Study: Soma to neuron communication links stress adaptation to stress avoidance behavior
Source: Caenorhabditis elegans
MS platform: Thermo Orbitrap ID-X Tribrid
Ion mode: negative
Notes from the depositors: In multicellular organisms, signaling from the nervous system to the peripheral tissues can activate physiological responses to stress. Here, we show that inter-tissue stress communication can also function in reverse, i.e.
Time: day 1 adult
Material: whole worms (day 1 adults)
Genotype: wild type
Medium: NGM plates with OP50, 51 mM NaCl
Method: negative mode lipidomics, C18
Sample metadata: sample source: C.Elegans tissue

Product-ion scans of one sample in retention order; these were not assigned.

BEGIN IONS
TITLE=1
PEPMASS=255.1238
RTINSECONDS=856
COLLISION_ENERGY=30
255.124 9
255.161 17
255.197 108
255.233 999
255.260 16
END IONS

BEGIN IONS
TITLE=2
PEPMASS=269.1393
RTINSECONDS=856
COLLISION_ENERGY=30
72.993 999
END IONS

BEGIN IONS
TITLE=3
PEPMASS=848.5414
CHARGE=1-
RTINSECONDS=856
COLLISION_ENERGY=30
96.961 122
125.084 90
283.266 292
303.232 999
766.539 238
END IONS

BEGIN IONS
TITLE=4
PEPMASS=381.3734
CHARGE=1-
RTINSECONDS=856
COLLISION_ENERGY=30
128.172 18
169.048 16
198.967 16
335.248 18
381.376 999
END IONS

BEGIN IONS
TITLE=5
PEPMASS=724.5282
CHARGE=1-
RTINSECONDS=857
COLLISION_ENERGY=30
155.917 90
265.217 606
277.217 999
278.221 961
279.234 330
677.066 95
END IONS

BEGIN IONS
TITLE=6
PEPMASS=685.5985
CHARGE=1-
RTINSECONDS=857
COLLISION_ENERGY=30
174.975 392
227.202 999
267.233 583
453.833 379
580.021 468
END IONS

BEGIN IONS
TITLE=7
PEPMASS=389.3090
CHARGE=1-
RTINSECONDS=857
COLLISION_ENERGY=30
59.014 999
87.009 59
97.066 55
138.019 39
END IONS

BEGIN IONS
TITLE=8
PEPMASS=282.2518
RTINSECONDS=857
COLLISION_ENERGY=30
53.684 69
116.027 84
125.545 62
137.784 63
275.500 71
282.252 999
END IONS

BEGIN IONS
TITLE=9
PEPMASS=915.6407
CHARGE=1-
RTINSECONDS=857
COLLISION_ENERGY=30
141.017 999
168.043 92
202.873 41
281.249 38
302.220 37
391.406 39
452.478 37
759.599 349
760.600 41
END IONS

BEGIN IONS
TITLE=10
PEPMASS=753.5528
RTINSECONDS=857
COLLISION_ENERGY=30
104.086 179
259.236 205
275.967 165
277.217 250
279.234 479
301.218 701
302.221 999
303.226 517
304.230 158
305.248 488
306.252 443
431.505 171
452.675 154
468.340 249
END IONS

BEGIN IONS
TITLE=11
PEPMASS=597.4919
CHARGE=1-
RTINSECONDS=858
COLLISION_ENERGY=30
87.088 798
88.898 999
207.106 850
375.438 778
END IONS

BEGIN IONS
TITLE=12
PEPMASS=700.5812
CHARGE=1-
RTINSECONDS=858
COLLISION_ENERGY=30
122.933 301
136.102 218
251.202 999
377.869 225
END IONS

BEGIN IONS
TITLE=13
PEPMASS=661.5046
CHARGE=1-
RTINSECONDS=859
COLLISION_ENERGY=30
140.807 999
156.124 858
293.430 900
END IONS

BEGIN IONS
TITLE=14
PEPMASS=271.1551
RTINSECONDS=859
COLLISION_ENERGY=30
59.014 894
271.154 999
END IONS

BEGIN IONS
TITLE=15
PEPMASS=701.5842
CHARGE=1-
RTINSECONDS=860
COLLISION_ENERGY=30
96.617 929
134.250 999
252.531 892
END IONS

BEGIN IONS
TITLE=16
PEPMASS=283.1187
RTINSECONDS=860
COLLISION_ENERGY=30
111.964 999
END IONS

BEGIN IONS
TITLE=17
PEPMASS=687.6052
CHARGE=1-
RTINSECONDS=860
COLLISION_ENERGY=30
239.203 999
267.232 500
END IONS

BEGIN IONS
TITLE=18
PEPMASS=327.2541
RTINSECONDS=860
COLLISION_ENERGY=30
59.014 504
61.008 203
166.876 172
309.243 270
327.256 999
END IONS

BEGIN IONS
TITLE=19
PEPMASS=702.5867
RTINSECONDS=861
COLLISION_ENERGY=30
104.566 962
329.596 999
END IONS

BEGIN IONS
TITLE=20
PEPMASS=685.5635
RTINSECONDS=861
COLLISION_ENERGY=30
119.049 450
165.845 485
227.154 474
267.234 999
592.792 537
614.953 460
624.500 541
END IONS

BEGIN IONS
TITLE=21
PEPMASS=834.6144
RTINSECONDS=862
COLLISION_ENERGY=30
168.043 444
169.047 51
281.249 44
282.252 40
759.602 96
760.605 999
761.607 91
END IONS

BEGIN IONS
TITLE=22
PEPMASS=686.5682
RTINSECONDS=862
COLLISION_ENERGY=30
97.073 145
239.203 368
267.234 999
593.416 115
END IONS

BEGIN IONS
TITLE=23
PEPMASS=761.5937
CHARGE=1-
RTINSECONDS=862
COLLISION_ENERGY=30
121.029 999
168.043 305
201.792 36
267.232 48
381.762 38
426.491 37
525.273 38
753.793 37
END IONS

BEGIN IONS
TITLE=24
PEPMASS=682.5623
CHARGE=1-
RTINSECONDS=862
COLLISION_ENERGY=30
84.316 969
249.783 999
253.546 984
END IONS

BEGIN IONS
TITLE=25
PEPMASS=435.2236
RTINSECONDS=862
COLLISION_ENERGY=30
59.014 999
97.066 496
139.038 422
191.828 539
399.235 463
END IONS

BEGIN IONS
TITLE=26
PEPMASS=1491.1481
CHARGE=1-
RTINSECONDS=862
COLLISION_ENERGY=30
267.233 999
268.238 271
269.248 436
270.253 90
370.888 67
422.661 79
466.296 75
716.522 330
717.528 250
773.247 75
1078.483 78
1192.035 112
END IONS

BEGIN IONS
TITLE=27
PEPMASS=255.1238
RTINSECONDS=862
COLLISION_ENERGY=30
87.008 999
255.125 946
END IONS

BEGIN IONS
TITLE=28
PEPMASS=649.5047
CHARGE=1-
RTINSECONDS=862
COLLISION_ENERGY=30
101.752 990
101.928 719
178.779 791
213.532 999
282.108 830
321.101 837
END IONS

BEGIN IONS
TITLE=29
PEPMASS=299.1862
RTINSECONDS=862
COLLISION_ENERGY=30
59.014 661
73.030 272
241.182 305
258.005 269
299.189 999
END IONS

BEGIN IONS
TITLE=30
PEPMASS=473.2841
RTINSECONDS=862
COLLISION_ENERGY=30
59.014 277
86.103 88
97.066 113
312.773 95
473.283 999
END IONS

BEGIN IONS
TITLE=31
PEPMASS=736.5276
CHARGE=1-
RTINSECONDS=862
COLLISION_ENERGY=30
111.147 245
119.058 253
132.953 238
161.875 221
204.162 275
289.218 999
298.958 286
320.191 230
611.015 253
END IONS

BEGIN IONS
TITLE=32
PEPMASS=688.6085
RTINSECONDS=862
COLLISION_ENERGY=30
105.021 227
128.020 236
226.965 234
239.202 795
241.219 218
253.218 999
267.234 669
466.198 290
542.685 237
END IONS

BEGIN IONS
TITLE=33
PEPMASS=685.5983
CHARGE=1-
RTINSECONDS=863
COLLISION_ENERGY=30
239.202 533
267.232 999
390.392 142
596.816 137
END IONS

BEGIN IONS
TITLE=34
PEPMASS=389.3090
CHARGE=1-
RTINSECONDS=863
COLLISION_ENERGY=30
59.014 999
134.990 51
224.907 55
322.720 62
END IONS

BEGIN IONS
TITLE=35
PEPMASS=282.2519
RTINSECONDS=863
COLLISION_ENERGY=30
83.050 83
239.203 82
262.860 75
282.252 999
END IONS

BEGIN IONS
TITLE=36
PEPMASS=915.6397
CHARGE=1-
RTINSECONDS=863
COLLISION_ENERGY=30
141.017 999
281.251 128
759.603 244
760.617 90
770.361 66
END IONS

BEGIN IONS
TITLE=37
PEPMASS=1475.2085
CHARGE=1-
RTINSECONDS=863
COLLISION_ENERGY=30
284.307 386
404.882 458
580.193 410
662.939 429
723.519 439
759.593 999
760.603 772
END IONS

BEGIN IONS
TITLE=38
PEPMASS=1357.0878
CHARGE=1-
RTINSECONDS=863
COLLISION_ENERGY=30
168.125 370
265.073 454
267.234 999
519.983 452
END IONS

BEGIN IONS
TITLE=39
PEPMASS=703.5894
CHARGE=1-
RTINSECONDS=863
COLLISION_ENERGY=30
84.996 815
199.943 778
269.250 999
633.522 881
END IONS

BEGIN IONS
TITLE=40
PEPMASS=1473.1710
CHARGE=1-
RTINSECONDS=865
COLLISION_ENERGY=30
153.187 805
262.829 792
307.718 754
319.761 796
402.372 832
553.667 884
581.616 827
628.346 781
640.308 853
725.319 872
758.575 999
760.203 752
811.405 749
892.461 757
1120.507 792
1174.719 766
1321.064 770
1438.974 805
END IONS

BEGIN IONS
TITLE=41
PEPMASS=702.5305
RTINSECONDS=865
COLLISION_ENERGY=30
140.012 999
453.544 633
587.783 632
END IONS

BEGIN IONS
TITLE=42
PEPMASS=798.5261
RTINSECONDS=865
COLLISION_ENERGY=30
101.025 116
267.232 999
269.250 296
281.249 317
468.737 117
716.519 266
END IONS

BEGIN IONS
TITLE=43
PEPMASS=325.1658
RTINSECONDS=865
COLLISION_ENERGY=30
66.908 776
325.166 999
END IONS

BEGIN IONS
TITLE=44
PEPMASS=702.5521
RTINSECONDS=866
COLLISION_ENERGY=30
95.506 377
96.535 332
140.012 999
189.349 329
267.640 295
END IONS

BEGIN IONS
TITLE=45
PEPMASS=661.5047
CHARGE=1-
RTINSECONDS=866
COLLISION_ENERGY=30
99.248 999
186.257 941
186.974 922
589.238 934
END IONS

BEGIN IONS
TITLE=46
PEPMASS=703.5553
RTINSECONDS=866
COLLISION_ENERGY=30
101.922 283
140.012 452
241.218 742
255.233 490
269.249 999
648.283 255
END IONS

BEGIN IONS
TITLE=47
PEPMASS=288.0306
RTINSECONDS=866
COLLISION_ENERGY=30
59.014 999
185.963 56
203.973 116
227.973 123
228.981 47
END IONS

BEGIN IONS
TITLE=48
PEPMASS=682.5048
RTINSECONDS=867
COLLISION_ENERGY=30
102.220 984
107.834 972
114.530 929
122.032 952
163.431 999
175.597 960
182.131 892
347.405 880
END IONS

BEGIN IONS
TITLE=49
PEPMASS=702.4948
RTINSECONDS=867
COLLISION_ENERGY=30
78.959 319
140.012 999
353.229 260
431.911 324
544.980 353
END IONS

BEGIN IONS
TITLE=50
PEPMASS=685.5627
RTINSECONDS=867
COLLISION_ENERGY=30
88.039 59
92.909 67
239.202 999
239.230 103
385.381 63
464.312 86
END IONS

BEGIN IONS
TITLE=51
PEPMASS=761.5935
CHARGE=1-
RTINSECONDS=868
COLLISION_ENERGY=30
121.029 999
168.043 108
523.953 62
END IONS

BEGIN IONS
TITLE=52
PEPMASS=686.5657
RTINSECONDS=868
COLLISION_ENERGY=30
239.171 38
239.202 999
240.206 52
446.305 37
464.312 97
END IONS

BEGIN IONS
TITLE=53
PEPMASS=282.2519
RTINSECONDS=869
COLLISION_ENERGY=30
61.078 63
74.075 77
86.039 70
142.004 64
181.141 63
212.950 67
282.252 999
END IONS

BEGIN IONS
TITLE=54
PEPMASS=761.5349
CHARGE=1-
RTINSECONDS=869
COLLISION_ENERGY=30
84.892 85
121.029 999
145.973 86
168.043 125
281.248 116
301.217 199
337.737 88
554.549 85
652.845 86
END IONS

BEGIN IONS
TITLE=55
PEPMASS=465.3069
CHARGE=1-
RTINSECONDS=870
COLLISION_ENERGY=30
59.014 999
272.176 175
426.259 172
END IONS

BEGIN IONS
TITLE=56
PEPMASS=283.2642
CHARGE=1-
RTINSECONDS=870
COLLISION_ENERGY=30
59.014 8
283.264 999
END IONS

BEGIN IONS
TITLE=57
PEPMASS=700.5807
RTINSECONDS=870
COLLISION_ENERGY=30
158.977 315
170.882 288
213.889 322
241.219 999
279.122 346
END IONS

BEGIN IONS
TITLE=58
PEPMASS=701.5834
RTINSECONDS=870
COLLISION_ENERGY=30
140.012 999
153.128 229
278.727 193
607.899 252
END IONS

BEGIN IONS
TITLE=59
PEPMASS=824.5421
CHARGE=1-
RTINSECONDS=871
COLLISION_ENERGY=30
279.193 31
279.233 999
280.238 52
283.265 324
480.310 34
742.541 216
743.542 35
END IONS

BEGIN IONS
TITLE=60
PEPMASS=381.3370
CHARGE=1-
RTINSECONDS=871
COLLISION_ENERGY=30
127.423 808
132.176 999
END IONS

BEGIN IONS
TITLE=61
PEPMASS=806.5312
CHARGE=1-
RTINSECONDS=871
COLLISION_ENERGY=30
231.875 102
277.217 999
402.708 112
452.113 110
464.319 145
709.856 109
END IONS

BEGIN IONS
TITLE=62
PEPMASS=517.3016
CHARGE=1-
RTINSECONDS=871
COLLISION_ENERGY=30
59.014 999
113.060 390
282.105 363
449.033 380
END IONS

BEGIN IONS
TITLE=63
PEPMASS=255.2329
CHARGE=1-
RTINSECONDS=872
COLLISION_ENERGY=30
87.009 5
255.233 999
END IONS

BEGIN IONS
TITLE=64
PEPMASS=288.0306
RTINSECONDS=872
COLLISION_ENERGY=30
59.014 999
185.963 39
203.973 102
227.974 160
228.981 31
END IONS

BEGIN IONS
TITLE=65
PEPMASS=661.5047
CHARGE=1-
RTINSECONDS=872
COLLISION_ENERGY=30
117.297 936
228.099 927
567.321 999
END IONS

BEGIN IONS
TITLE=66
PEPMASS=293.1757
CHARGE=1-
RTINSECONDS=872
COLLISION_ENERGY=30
193.160 999
221.157 250
236.111 310
249.184 618
293.178 689
END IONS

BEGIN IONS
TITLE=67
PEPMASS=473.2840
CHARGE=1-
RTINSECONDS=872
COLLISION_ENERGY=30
59.014 272
87.009 72
99.046 66
335.756 57
473.283 999
END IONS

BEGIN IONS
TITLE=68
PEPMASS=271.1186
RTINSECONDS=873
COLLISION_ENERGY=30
68.924 210
271.119 999
END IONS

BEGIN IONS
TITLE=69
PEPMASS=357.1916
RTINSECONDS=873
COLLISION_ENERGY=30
59.014 999
60.025 269
87.009 307
143.071 601
155.055 293
357.189 648
END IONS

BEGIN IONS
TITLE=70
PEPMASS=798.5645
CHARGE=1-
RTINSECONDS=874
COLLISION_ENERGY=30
86.913 150
87.898 162
171.023 172
275.007 188
281.248 970
403.260 999
663.282 229
END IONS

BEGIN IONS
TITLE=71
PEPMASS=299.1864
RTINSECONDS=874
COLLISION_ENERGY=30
59.014 534
87.009 666
299.191 999
END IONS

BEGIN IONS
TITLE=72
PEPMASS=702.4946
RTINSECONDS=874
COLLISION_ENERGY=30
74.879 901
142.061 947
167.187 987
197.215 998
228.796 999
241.215 979
END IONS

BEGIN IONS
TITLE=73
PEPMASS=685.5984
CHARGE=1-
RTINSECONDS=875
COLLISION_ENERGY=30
79.046 733
80.105 736
94.928 774
98.133 892
128.994 738
156.938 796
171.960 978
177.114 763
243.760 754
259.146 834
311.297 999
325.236 809
373.174 801
450.815 748
529.674 763
539.075 730
607.231 737
664.528 752
END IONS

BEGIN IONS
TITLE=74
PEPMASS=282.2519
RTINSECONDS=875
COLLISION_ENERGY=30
83.050 112
175.558 70
212.419 70
232.563 71
282.253 999
END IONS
